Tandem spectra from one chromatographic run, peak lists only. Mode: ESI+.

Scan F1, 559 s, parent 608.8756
mz: 129.996, rel: 16.5
mz: 135.004, rel: 20.0
mz: 153.093, rel: 17.1
mz: 158.962, rel: 17.4
mz: 184.146, rel: 16.2
mz: 197.972, rel: 13.3
mz: 200.951, rel: 100.0
mz: 213.152, rel: 17.7
mz: 226.958, rel: 13.3
mz: 227.955, rel: 15.4
mz: 249.103, rel: 15.4
mz: 265.960, rel: 12.5
mz: 310.938, rel: 13.3
mz: 315.132, rel: 12.8
mz: 329.212, rel: 15.1
mz: 334.254, rel: 15.9
mz: 336.928, rel: 38.3
mz: 347.151, rel: 12.5
mz: 404.920, rel: 19.4
mz: 407.222, rel: 14.2
mz: 407.296, rel: 14.5
mz: 449.338, rel: 17.1
mz: 511.442, rel: 15.6
mz: 555.440, rel: 12.5
mz: 580.385, rel: 14.2
mz: 591.261, rel: 20.9
mz: 606.422, rel: 29.6
mz: 607.336, rel: 12.8

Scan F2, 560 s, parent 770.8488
mz: 158.965, rel: 39.0
mz: 226.953, rel: 100.0
mz: 227.952, rel: 13.4
mz: 244.961, rel: 11.8
mz: 255.215, rel: 10.2
mz: 289.219, rel: 10.4
mz: 294.938, rel: 18.8
mz: 315.139, rel: 11.6
mz: 324.295, rel: 15.4
mz: 329.267, rel: 13.4
mz: 349.287, rel: 16.8
mz: 362.925, rel: 54.4
mz: 363.937, rel: 10.2
mz: 404.936, rel: 10.4
mz: 413.264, rel: 12.0
mz: 428.959, rel: 12.9
mz: 430.839, rel: 11.1
mz: 430.916, rel: 22.2
mz: 443.318, rel: 12.0
mz: 445.252, rel: 13.1
mz: 473.893, rel: 11.1
mz: 497.102, rel: 10.2
mz: 498.890, rel: 10.7
mz: 566.873, rel: 11.3
mz: 601.834, rel: 10.9
mz: 637.269, rel: 33.8
mz: 637.309, rel: 11.6
mz: 745.838, rel: 13.1

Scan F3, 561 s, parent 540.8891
mz: 90.973, rel: 7.4
mz: 129.987, rel: 11.0
mz: 135.004, rel: 11.8
mz: 158.962, rel: 13.0
mz: 174.947, rel: 11.0
mz: 197.978, rel: 8.8
mz: 200.951, rel: 100.0
mz: 201.960, rel: 4.2
mz: 203.170, rel: 9.4
mz: 226.951, rel: 25.4
mz: 244.974, rel: 12.2
mz: 265.098, rel: 9.4
mz: 265.959, rel: 11.2
mz: 266.990, rel: 6.0
mz: 268.840, rel: 10.8
mz: 336.927, rel: 5.2
mz: 337.998, rel: 9.6
mz: 378.913, rel: 7.8
mz: 383.392, rel: 6.6
mz: 454.301, rel: 13.4
mz: 499.278, rel: 8.8
mz: 538.374, rel: 7.2
mz: 538.585, rel: 8.2
mz: 538.670, rel: 12.6

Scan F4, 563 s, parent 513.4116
mz: 107.963, rel: 9.2
mz: 107.990, rel: 8.9
mz: 128.946, rel: 4.3
mz: 149.101, rel: 12.4
mz: 158.961, rel: 27.2
mz: 161.029, rel: 3.1
mz: 174.933, rel: 13.9
mz: 175.031, rel: 3.5
mz: 186.061, rel: 5.2
mz: 200.960, rel: 6.7
mz: 226.950, rel: 8.7
mz: 242.929, rel: 3.5
mz: 262.899, rel: 10.5
mz: 350.255, rel: 6.5
mz: 388.888, rel: 11.8
mz: 391.285, rel: 7.4
mz: 397.800, rel: 10.2
mz: 444.144, rel: 7.0
mz: 470.287, rel: 4.8
mz: 510.220, rel: 7.0
mz: 510.584, rel: 6.7
mz: 511.097, rel: 6.1
mz: 511.349, rel: 8.5
mz: 513.415, rel: 100.0

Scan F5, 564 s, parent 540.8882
mz: 116.049, rel: 11.0
mz: 129.138, rel: 8.8
mz: 129.983, rel: 8.6
mz: 135.003, rel: 15.4
mz: 162.933, rel: 9.7
mz: 173.078, rel: 13.4
mz: 174.953, rel: 7.0
mz: 200.953, rel: 100.0
mz: 201.951, rel: 5.5
mz: 209.115, rel: 9.0
mz: 219.094, rel: 6.8
mz: 231.136, rel: 8.4
mz: 243.937, rel: 11.5
mz: 252.234, rel: 9.3
mz: 261.005, rel: 10.6
mz: 265.960, rel: 7.3
mz: 268.984, rel: 11.9
mz: 270.965, rel: 8.4
mz: 310.934, rel: 7.3
mz: 327.157, rel: 7.9
mz: 336.915, rel: 10.4
mz: 386.203, rel: 8.4
mz: 419.277, rel: 7.5
mz: 485.263, rel: 7.9
mz: 485.364, rel: 12.1
mz: 507.310, rel: 13.0
mz: 520.574, rel: 7.7
mz: 538.355, rel: 11.9

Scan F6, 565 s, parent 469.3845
mz: 123.042, rel: 15.0
mz: 129.983, rel: 11.3
mz: 141.090, rel: 13.5
mz: 158.967, rel: 27.3
mz: 187.156, rel: 11.5
mz: 192.138, rel: 9.8
mz: 196.982, rel: 13.0
mz: 200.949, rel: 10.1
mz: 209.124, rel: 7.6
mz: 214.252, rel: 12.5
mz: 382.220, rel: 11.1
mz: 387.255, rel: 9.3
mz: 437.246, rel: 12.0
mz: 467.330, rel: 9.8
mz: 467.532, rel: 13.0
mz: 469.384, rel: 100.0

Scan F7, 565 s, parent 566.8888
mz: 105.067, rel: 9.3
mz: 119.085, rel: 7.3
mz: 131.090, rel: 7.7
mz: 158.962, rel: 56.3
mz: 159.115, rel: 9.7
mz: 160.113, rel: 5.7
mz: 172.118, rel: 7.2
mz: 196.123, rel: 6.2
mz: 211.152, rel: 6.8
mz: 226.799, rel: 6.1
mz: 226.950, rel: 100.0
mz: 227.054, rel: 6.8
mz: 227.952, rel: 13.1
mz: 229.158, rel: 5.7
mz: 231.057, rel: 7.3
mz: 270.189, rel: 5.7
mz: 294.946, rel: 5.7
mz: 310.212, rel: 6.5
mz: 317.223, rel: 8.1
mz: 342.204, rel: 7.3
mz: 361.169, rel: 6.0
mz: 393.255, rel: 7.8
mz: 410.425, rel: 6.8
mz: 476.369, rel: 7.0
mz: 524.263, rel: 6.8
mz: 534.837, rel: 6.5
mz: 563.418, rel: 7.9
mz: 564.413, rel: 7.3

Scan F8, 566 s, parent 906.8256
mz: 226.948, rel: 26.8
mz: 228.956, rel: 12.0
mz: 294.933, rel: 14.8
mz: 362.923, rel: 34.3
mz: 363.920, rel: 13.5
mz: 365.855, rel: 10.3
mz: 395.088, rel: 11.3
mz: 430.912, rel: 100.0
mz: 431.927, rel: 25.8
mz: 436.252, rel: 13.8
mz: 464.890, rel: 9.3
mz: 498.896, rel: 32.8
mz: 500.862, rel: 13.0
mz: 515.871, rel: 9.5
mz: 544.867, rel: 10.0
mz: 566.884, rel: 11.0
mz: 637.293, rel: 14.8
mz: 650.889, rel: 9.5
mz: 702.864, rel: 18.5
mz: 705.283, rel: 9.5
mz: 707.515, rel: 10.3
mz: 735.838, rel: 14.0
mz: 739.411, rel: 10.8
mz: 744.854, rel: 10.5
mz: 770.844, rel: 9.8
mz: 770.888, rel: 13.0
mz: 822.464, rel: 9.5
mz: 825.286, rel: 14.0

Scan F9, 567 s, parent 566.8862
mz: 131.080, rel: 6.6
mz: 156.951, rel: 6.1
mz: 158.962, rel: 57.4
mz: 193.160, rel: 6.9
mz: 197.136, rel: 5.8
mz: 208.101, rel: 7.9
mz: 209.132, rel: 6.4
mz: 215.147, rel: 7.2
mz: 225.172, rel: 7.3
mz: 226.951, rel: 100.0
mz: 227.955, rel: 6.6
mz: 230.932, rel: 6.3
mz: 246.031, rel: 7.8
mz: 257.231, rel: 6.5
mz: 278.181, rel: 5.9
mz: 284.215, rel: 6.1
mz: 284.299, rel: 7.0
mz: 289.209, rel: 6.5
mz: 294.864, rel: 6.5
mz: 294.941, rel: 12.8
mz: 331.212, rel: 8.6
mz: 335.310, rel: 6.9
mz: 378.928, rel: 6.6
mz: 429.280, rel: 5.8
mz: 468.381, rel: 8.8
mz: 476.355, rel: 7.2
mz: 563.882, rel: 8.1
mz: 565.351, rel: 7.3

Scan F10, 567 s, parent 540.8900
mz: 90.977, rel: 8.5
mz: 129.992, rel: 12.4
mz: 131.884, rel: 9.0
mz: 135.002, rel: 8.5
mz: 158.963, rel: 25.0
mz: 169.123, rel: 8.8
mz: 177.088, rel: 9.8
mz: 200.950, rel: 100.0
mz: 200.992, rel: 10.0
mz: 202.974, rel: 11.3
mz: 226.955, rel: 26.1
mz: 228.189, rel: 11.7
mz: 230.927, rel: 7.9
mz: 234.114, rel: 10.5
mz: 252.870, rel: 8.3
mz: 266.958, rel: 8.5
mz: 273.181, rel: 12.0
mz: 311.921, rel: 9.8
mz: 338.137, rel: 9.4
mz: 374.914, rel: 9.4
mz: 380.308, rel: 13.5
mz: 395.152, rel: 11.3
mz: 401.208, rel: 8.3
mz: 402.796, rel: 10.5
mz: 472.395, rel: 11.3
mz: 484.264, rel: 9.0
mz: 538.522, rel: 11.3
mz: 539.252, rel: 11.1

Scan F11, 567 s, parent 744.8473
mz: 200.954, rel: 28.6
mz: 226.953, rel: 97.9
mz: 227.949, rel: 28.6
mz: 238.903, rel: 24.5
mz: 242.919, rel: 40.1
mz: 250.940, rel: 31.2
mz: 294.935, rel: 53.6
mz: 301.141, rel: 41.1
mz: 336.933, rel: 67.7
mz: 337.932, rel: 25.0
mz: 369.213, rel: 25.5
mz: 403.376, rel: 23.4
mz: 407.359, rel: 27.1
mz: 430.915, rel: 26.0
mz: 469.925, rel: 28.6
mz: 472.784, rel: 26.0
mz: 472.901, rel: 100.0
mz: 479.346, rel: 29.7
mz: 498.887, rel: 27.6
mz: 499.287, rel: 24.5
mz: 512.487, rel: 24.0
mz: 540.888, rel: 29.7
mz: 550.139, rel: 27.6
mz: 608.873, rel: 23.4
mz: 651.860, rel: 24.0
mz: 665.370, rel: 23.4
mz: 725.542, rel: 29.7
mz: 742.478, rel: 23.4

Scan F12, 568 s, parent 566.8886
mz: 145.103, rel: 6.0
mz: 147.079, rel: 6.1
mz: 158.964, rel: 51.8
mz: 169.100, rel: 8.8
mz: 173.130, rel: 7.7
mz: 177.123, rel: 6.7
mz: 187.118, rel: 8.8
mz: 187.145, rel: 6.0
mz: 201.152, rel: 8.5
mz: 205.152, rel: 8.5
mz: 207.118, rel: 7.4
mz: 211.153, rel: 10.0
mz: 226.951, rel: 100.0
mz: 226.989, rel: 7.3
mz: 227.040, rel: 10.4
mz: 227.154, rel: 7.4
mz: 227.953, rel: 9.5
mz: 229.786, rel: 6.7
mz: 235.126, rel: 9.2
mz: 257.183, rel: 7.9
mz: 306.201, rel: 9.7
mz: 362.919, rel: 5.8
mz: 378.150, rel: 6.5
mz: 393.220, rel: 8.5
mz: 441.326, rel: 6.5
mz: 563.542, rel: 6.0
mz: 563.840, rel: 8.5
mz: 564.459, rel: 9.2

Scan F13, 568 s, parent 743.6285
mz: 46.913, rel: 13.6
mz: 90.979, rel: 13.4
mz: 116.071, rel: 11.6
mz: 200.947, rel: 29.0
mz: 226.949, rel: 27.0
mz: 242.938, rel: 11.1
mz: 255.969, rel: 11.6
mz: 265.964, rel: 41.2
mz: 268.945, rel: 12.9
mz: 273.221, rel: 10.6
mz: 331.252, rel: 15.4
mz: 336.803, rel: 13.1
mz: 336.928, rel: 44.9
mz: 337.934, rel: 11.1
mz: 363.306, rel: 17.7
mz: 380.319, rel: 22.0
mz: 391.352, rel: 15.4
mz: 393.284, rel: 11.4
mz: 404.921, rel: 33.1
mz: 446.891, rel: 14.9
mz: 472.902, rel: 32.6
mz: 490.363, rel: 13.1
mz: 490.865, rel: 13.9
mz: 517.958, rel: 17.2
mz: 579.926, rel: 11.9
mz: 725.238, rel: 11.6
mz: 741.535, rel: 12.6
mz: 743.637, rel: 100.0

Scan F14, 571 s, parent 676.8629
mz: 129.984, rel: 14.9
mz: 135.013, rel: 14.3
mz: 154.173, rel: 14.9
mz: 158.965, rel: 14.0
mz: 200.950, rel: 100.0
mz: 226.949, rel: 33.0
mz: 265.963, rel: 16.7
mz: 268.940, rel: 16.7
mz: 270.979, rel: 18.5
mz: 271.238, rel: 13.1
mz: 305.206, rel: 15.5
mz: 333.949, rel: 15.2
mz: 336.928, rel: 76.2
mz: 337.922, rel: 17.9
mz: 339.063, rel: 14.9
mz: 373.220, rel: 17.9
mz: 377.361, rel: 16.1
mz: 377.964, rel: 16.1
mz: 379.916, rel: 14.3
mz: 393.296, rel: 16.1
mz: 404.917, rel: 32.2
mz: 413.268, rel: 14.9
mz: 443.934, rel: 13.1
mz: 446.916, rel: 16.4
mz: 472.906, rel: 17.0
mz: 548.241, rel: 14.9
mz: 642.438, rel: 22.9
mz: 674.529, rel: 14.9

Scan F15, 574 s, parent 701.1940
mz: 137.982, rel: 6.3
mz: 141.102, rel: 7.0
mz: 158.965, rel: 11.4
mz: 201.952, rel: 6.1
mz: 226.951, rel: 100.0
mz: 248.134, rel: 6.7
mz: 294.942, rel: 11.4
mz: 320.137, rel: 7.4
mz: 332.217, rel: 8.0
mz: 362.926, rel: 27.1
mz: 364.787, rel: 5.9
mz: 430.914, rel: 15.5
mz: 431.903, rel: 5.9
mz: 432.114, rel: 5.4
mz: 433.899, rel: 6.4
mz: 434.895, rel: 6.0
mz: 462.876, rel: 7.6
mz: 593.268, rel: 6.6
mz: 599.163, rel: 6.0
mz: 623.180, rel: 6.0
mz: 637.290, rel: 6.6
mz: 649.263, rel: 6.0
mz: 683.184, rel: 14.2
mz: 684.187, rel: 11.1
mz: 685.195, rel: 34.8
mz: 686.180, rel: 8.9
mz: 686.230, rel: 5.6
mz: 698.461, rel: 6.0

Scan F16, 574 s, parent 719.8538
mz: 109.068, rel: 15.9
mz: 149.023, rel: 17.5
mz: 158.967, rel: 14.6
mz: 207.098, rel: 14.2
mz: 226.952, rel: 100.0
mz: 228.963, rel: 14.2
mz: 229.081, rel: 23.3
mz: 242.926, rel: 16.5
mz: 243.948, rel: 32.7
mz: 244.928, rel: 41.7
mz: 310.931, rel: 27.2
mz: 314.970, rel: 15.9
mz: 315.125, rel: 18.4
mz: 317.876, rel: 13.9
mz: 336.927, rel: 15.9
mz: 349.176, rel: 17.5
mz: 362.920, rel: 15.5
mz: 362.947, rel: 16.5
mz: 378.918, rel: 32.4
mz: 380.927, rel: 20.4
mz: 401.967, rel: 15.9
mz: 432.909, rel: 20.1
mz: 446.900, rel: 16.5
mz: 462.911, rel: 14.6
mz: 514.887, rel: 15.5
mz: 582.467, rel: 17.8
mz: 659.572, rel: 19.4
mz: 693.532, rel: 14.9

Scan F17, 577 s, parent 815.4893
mz: 151.139, rel: 15.8
mz: 158.963, rel: 22.6
mz: 211.106, rel: 14.0
mz: 226.950, rel: 33.3
mz: 227.949, rel: 12.8
mz: 231.094, rel: 11.6
mz: 265.964, rel: 12.3
mz: 294.930, rel: 14.2
mz: 336.927, rel: 11.4
mz: 344.938, rel: 11.2
mz: 349.212, rel: 10.7
mz: 393.303, rel: 15.3
mz: 404.913, rel: 10.5
mz: 407.954, rel: 13.7
mz: 437.197, rel: 12.1
mz: 447.896, rel: 13.0
mz: 463.861, rel: 13.5
mz: 472.907, rel: 31.2
mz: 472.950, rel: 13.0
mz: 488.870, rel: 11.2
mz: 509.263, rel: 14.6
mz: 511.911, rel: 15.3
mz: 609.018, rel: 13.0
mz: 663.221, rel: 10.7
mz: 745.763, rel: 12.8
mz: 786.822, rel: 14.2
mz: 813.499, rel: 13.3
mz: 815.484, rel: 100.0

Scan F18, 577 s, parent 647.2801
mz: 158.967, rel: 12.0
mz: 174.952, rel: 11.4
mz: 200.953, rel: 29.8
mz: 226.952, rel: 37.3
mz: 232.904, rel: 12.7
mz: 233.189, rel: 10.5
mz: 236.985, rel: 11.6
mz: 238.904, rel: 10.3
mz: 267.091, rel: 9.4
mz: 297.008, rel: 9.0
mz: 308.850, rel: 10.7
mz: 310.928, rel: 11.8
mz: 316.133, rel: 9.4
mz: 323.171, rel: 10.1
mz: 377.241, rel: 9.0
mz: 470.330, rel: 9.4
mz: 556.858, rel: 12.2
mz: 572.245, rel: 10.7
mz: 573.256, rel: 16.3
mz: 574.247, rel: 11.4
mz: 579.471, rel: 9.7
mz: 581.480, rel: 12.7
mz: 611.565, rel: 9.7
mz: 617.243, rel: 11.8
mz: 632.125, rel: 11.4
mz: 643.429, rel: 9.4
mz: 645.510, rel: 15.7
mz: 647.284, rel: 100.0

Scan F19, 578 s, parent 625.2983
mz: 158.967, rel: 17.3
mz: 200.953, rel: 43.0
mz: 216.917, rel: 12.4
mz: 218.917, rel: 14.6
mz: 226.947, rel: 25.4
mz: 230.930, rel: 15.1
mz: 268.942, rel: 13.3
mz: 271.218, rel: 11.5
mz: 284.923, rel: 12.8
mz: 285.928, rel: 12.4
mz: 313.171, rel: 12.8
mz: 336.929, rel: 18.5
mz: 355.192, rel: 15.1
mz: 356.273, rel: 14.6
mz: 362.923, rel: 14.9
mz: 421.281, rel: 11.5
mz: 446.933, rel: 13.7
mz: 503.203, rel: 11.5
mz: 518.234, rel: 11.5
mz: 547.351, rel: 20.5
mz: 549.383, rel: 11.7
mz: 578.260, rel: 26.6
mz: 579.260, rel: 34.0
mz: 593.269, rel: 32.7
mz: 594.287, rel: 17.1
mz: 605.276, rel: 13.7
mz: 623.275, rel: 20.7
mz: 625.300, rel: 100.0

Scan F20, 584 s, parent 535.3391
mz: 129.987, rel: 16.3
mz: 142.937, rel: 54.5
mz: 144.946, rel: 5.1
mz: 146.939, rel: 5.1
mz: 155.030, rel: 3.7
mz: 158.962, rel: 5.8
mz: 160.942, rel: 6.4
mz: 163.073, rel: 6.1
mz: 197.972, rel: 7.8
mz: 226.951, rel: 18.0
mz: 247.178, rel: 5.3
mz: 265.960, rel: 4.2
mz: 270.236, rel: 5.5
mz: 276.928, rel: 4.4
mz: 281.948, rel: 4.2
mz: 282.272, rel: 2.1
mz: 317.174, rel: 4.8
mz: 328.884, rel: 5.3
mz: 364.278, rel: 4.6
mz: 381.804, rel: 4.5
mz: 437.371, rel: 2.1
mz: 446.433, rel: 6.6
mz: 466.282, rel: 3.7
mz: 505.353, rel: 6.4
mz: 505.447, rel: 3.9
mz: 530.750, rel: 2.0
mz: 533.394, rel: 2.5
mz: 535.342, rel: 100.0

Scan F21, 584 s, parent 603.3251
mz: 129.987, rel: 11.6
mz: 142.937, rel: 7.5
mz: 158.965, rel: 12.2
mz: 164.928, rel: 10.4
mz: 174.949, rel: 11.6
mz: 226.955, rel: 29.0
mz: 239.960, rel: 8.3
mz: 242.848, rel: 7.1
mz: 249.159, rel: 14.6
mz: 265.962, rel: 7.8
mz: 284.198, rel: 6.9
mz: 288.245, rel: 8.0
mz: 292.991, rel: 10.4
mz: 294.940, rel: 7.6
mz: 296.939, rel: 7.3
mz: 301.241, rel: 6.9
mz: 307.215, rel: 10.6
mz: 349.235, rel: 7.8
mz: 371.235, rel: 8.3
mz: 373.224, rel: 6.9
mz: 398.161, rel: 7.1
mz: 535.343, rel: 100.0
mz: 535.399, rel: 9.5
mz: 536.347, rel: 26.0
mz: 537.336, rel: 26.6
mz: 538.919, rel: 7.6
mz: 601.432, rel: 7.1
mz: 601.548, rel: 8.0

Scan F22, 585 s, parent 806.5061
mz: 129.984, rel: 9.9
mz: 150.125, rel: 12.8
mz: 158.963, rel: 15.1
mz: 200.961, rel: 11.2
mz: 206.182, rel: 10.4
mz: 226.949, rel: 49.1
mz: 227.954, rel: 15.3
mz: 323.206, rel: 15.3
mz: 336.922, rel: 10.8
mz: 347.247, rel: 13.1
mz: 354.884, rel: 10.8
mz: 362.930, rel: 14.7
mz: 393.295, rel: 10.4
mz: 394.887, rel: 12.2
mz: 401.925, rel: 12.6
mz: 404.275, rel: 10.8
mz: 430.912, rel: 11.6
mz: 431.927, rel: 10.6
mz: 535.344, rel: 19.5
mz: 589.337, rel: 10.8
mz: 591.260, rel: 48.8
mz: 591.348, rel: 11.0
mz: 592.261, rel: 19.7
mz: 624.859, rel: 10.1
mz: 634.854, rel: 11.6
mz: 672.301, rel: 10.8
mz: 740.521, rel: 10.1
mz: 806.509, rel: 100.0

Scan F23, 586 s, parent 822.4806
mz: 135.004, rel: 14.6
mz: 158.967, rel: 13.7
mz: 226.950, rel: 23.6
mz: 227.958, rel: 13.4
mz: 268.927, rel: 16.9
mz: 270.979, rel: 13.7
mz: 273.192, rel: 15.5
mz: 362.938, rel: 18.9
mz: 379.928, rel: 14.0
mz: 394.136, rel: 16.3
mz: 430.914, rel: 25.7
mz: 444.853, rel: 14.9
mz: 450.347, rel: 13.4
mz: 463.201, rel: 16.9
mz: 476.348, rel: 13.7
mz: 479.856, rel: 18.1
mz: 482.925, rel: 14.3
mz: 512.388, rel: 16.9
mz: 558.870, rel: 14.3
mz: 604.282, rel: 13.4
mz: 635.843, rel: 19.8
mz: 688.310, rel: 16.6
mz: 689.564, rel: 15.2
mz: 736.849, rel: 14.6
mz: 778.994, rel: 15.2
mz: 790.439, rel: 14.9
mz: 818.560, rel: 19.2
mz: 822.480, rel: 100.0

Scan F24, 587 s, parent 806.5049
mz: 158.961, rel: 18.1
mz: 218.912, rel: 12.8
mz: 226.953, rel: 100.0
mz: 242.925, rel: 12.8
mz: 295.942, rel: 15.3
mz: 310.928, rel: 15.3
mz: 333.949, rel: 14.4
mz: 336.937, rel: 15.8
mz: 362.929, rel: 32.2
mz: 404.928, rel: 15.6
mz: 405.914, rel: 12.8
mz: 430.906, rel: 18.9
mz: 434.408, rel: 13.1
mz: 467.886, rel: 12.5
mz: 481.383, rel: 16.1
mz: 535.358, rel: 41.4
mz: 536.346, rel: 12.5
mz: 537.338, rel: 15.0
mz: 537.908, rel: 13.6
mz: 591.264, rel: 33.6
mz: 599.088, rel: 16.7
mz: 603.331, rel: 18.3
mz: 608.860, rel: 21.9
mz: 634.889, rel: 14.7
mz: 637.273, rel: 15.6
mz: 702.849, rel: 16.9
mz: 799.760, rel: 15.6
mz: 806.506, rel: 43.6

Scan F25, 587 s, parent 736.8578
mz: 158.968, rel: 32.2
mz: 210.020, rel: 16.6
mz: 217.111, rel: 16.6
mz: 226.950, rel: 100.0
mz: 229.957, rel: 15.6
mz: 242.923, rel: 18.0
mz: 294.928, rel: 18.6
mz: 326.995, rel: 17.6
mz: 362.930, rel: 45.4
mz: 391.332, rel: 16.9
mz: 430.913, rel: 51.9
mz: 432.896, rel: 16.6
mz: 442.861, rel: 19.3
mz: 462.877, rel: 21.4
mz: 463.887, rel: 19.3
mz: 463.964, rel: 20.0
mz: 466.208, rel: 18.3
mz: 469.277, rel: 16.3
mz: 469.924, rel: 20.3
mz: 498.920, rel: 17.6
mz: 514.878, rel: 16.9
mz: 535.334, rel: 19.0
mz: 567.898, rel: 18.6
mz: 601.188, rel: 22.0
mz: 603.314, rel: 30.9
mz: 666.288, rel: 17.6
mz: 666.525, rel: 17.3
mz: 702.865, rel: 29.5

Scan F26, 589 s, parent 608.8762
mz: 129.987, rel: 7.2
mz: 158.959, rel: 6.6
mz: 189.162, rel: 6.6
mz: 200.952, rel: 100.0
mz: 221.964, rel: 7.4
mz: 223.095, rel: 7.1
mz: 226.950, rel: 30.1
mz: 227.955, rel: 8.1
mz: 243.948, rel: 8.4
mz: 249.106, rel: 5.8
mz: 264.945, rel: 9.0
mz: 265.965, rel: 15.0
mz: 270.988, rel: 8.1
mz: 277.179, rel: 6.2
mz: 295.110, rel: 9.0
mz: 310.924, rel: 5.9
mz: 326.905, rel: 7.7
mz: 378.921, rel: 8.3
mz: 404.918, rel: 15.2
mz: 446.924, rel: 9.1
mz: 447.888, rel: 6.5
mz: 462.995, rel: 6.6
mz: 480.335, rel: 7.5
mz: 491.292, rel: 6.3
mz: 539.434, rel: 6.0
mz: 541.815, rel: 5.8
mz: 569.447, rel: 7.4
mz: 608.885, rel: 7.7

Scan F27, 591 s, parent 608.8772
mz: 90.994, rel: 8.5
mz: 129.951, rel: 7.4
mz: 158.959, rel: 7.8
mz: 174.968, rel: 12.7
mz: 199.996, rel: 10.3
mz: 200.951, rel: 100.0
mz: 201.951, rel: 15.2
mz: 226.949, rel: 35.8
mz: 239.177, rel: 5.6
mz: 244.939, rel: 8.3
mz: 265.956, rel: 11.7
mz: 268.987, rel: 10.6
mz: 270.975, rel: 7.4
mz: 270.998, rel: 6.4
mz: 283.249, rel: 8.1
mz: 299.992, rel: 6.1
mz: 315.895, rel: 6.7
mz: 333.949, rel: 6.7
mz: 336.921, rel: 24.3
mz: 355.248, rel: 7.2
mz: 362.914, rel: 6.7
mz: 378.909, rel: 7.4
mz: 378.936, rel: 10.5
mz: 393.291, rel: 6.6
mz: 401.368, rel: 5.9
mz: 478.971, rel: 8.6
mz: 544.867, rel: 6.7
mz: 561.253, rel: 6.3

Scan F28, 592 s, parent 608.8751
mz: 129.996, rel: 15.5
mz: 158.961, rel: 17.0
mz: 200.954, rel: 69.3
mz: 201.960, rel: 13.2
mz: 226.952, rel: 35.1
mz: 242.922, rel: 16.7
mz: 265.965, rel: 36.0
mz: 268.937, rel: 14.6
mz: 270.968, rel: 16.4
mz: 277.136, rel: 12.9
mz: 336.927, rel: 100.0
mz: 337.928, rel: 15.2
mz: 354.888, rel: 18.4
mz: 362.922, rel: 33.6
mz: 363.928, rel: 15.2
mz: 378.893, rel: 16.4
mz: 381.066, rel: 14.9
mz: 388.848, rel: 15.2
mz: 391.253, rel: 13.2
mz: 404.912, rel: 45.9
mz: 427.205, rel: 13.2
mz: 446.988, rel: 16.1
mz: 447.915, rel: 16.4
mz: 463.163, rel: 12.9
mz: 472.909, rel: 20.2
mz: 540.857, rel: 12.9
mz: 563.244, rel: 13.5
mz: 606.383, rel: 14.3

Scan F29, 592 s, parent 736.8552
mz: 158.964, rel: 19.9
mz: 175.144, rel: 16.6
mz: 184.073, rel: 16.9
mz: 206.874, rel: 12.6
mz: 226.950, rel: 100.0
mz: 243.938, rel: 11.1
mz: 265.958, rel: 23.2
mz: 270.979, rel: 14.9
mz: 333.956, rel: 15.9
mz: 362.929, rel: 34.8
mz: 380.899, rel: 12.8
mz: 403.016, rel: 12.1
mz: 430.911, rel: 39.8
mz: 437.279, rel: 15.1
mz: 465.216, rel: 14.4
mz: 467.554, rel: 11.3
mz: 498.900, rel: 13.9
mz: 532.888, rel: 16.1
mz: 566.884, rel: 20.7
mz: 567.863, rel: 11.3
mz: 608.910, rel: 11.3
mz: 634.884, rel: 16.1
mz: 693.238, rel: 12.1
mz: 699.228, rel: 25.2
mz: 700.184, rel: 16.9
mz: 702.838, rel: 22.9
mz: 717.252, rel: 11.3
mz: 734.436, rel: 11.6

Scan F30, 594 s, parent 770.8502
mz: 140.956, rel: 5.9
mz: 158.962, rel: 10.3
mz: 226.951, rel: 100.0
mz: 226.992, rel: 5.2
mz: 227.954, rel: 7.7
mz: 228.952, rel: 7.9
mz: 229.964, rel: 5.0
mz: 243.944, rel: 5.3
mz: 263.132, rel: 6.5
mz: 294.939, rel: 16.2
mz: 296.950, rel: 6.4
mz: 301.066, rel: 5.1
mz: 362.927, rel: 47.5
mz: 363.929, rel: 8.9
mz: 372.180, rel: 5.3
mz: 375.959, rel: 6.5
mz: 430.833, rel: 5.1
mz: 430.913, rel: 26.0
mz: 430.976, rel: 5.3
mz: 491.316, rel: 5.3
mz: 498.904, rel: 7.6
mz: 510.886, rel: 5.0
mz: 550.971, rel: 6.5
mz: 611.453, rel: 6.1
mz: 634.931, rel: 5.0
mz: 637.276, rel: 7.8
mz: 706.279, rel: 6.5
mz: 767.560, rel: 9.7

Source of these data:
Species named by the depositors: Scleractinia
Mass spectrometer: maXis
Preparation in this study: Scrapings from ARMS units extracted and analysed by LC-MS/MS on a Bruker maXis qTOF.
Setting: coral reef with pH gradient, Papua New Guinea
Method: maXis qTOF LC-MS
Material: ARMS unit scrapings
Study: Papua New Guinea pH gradient ARMS
Repository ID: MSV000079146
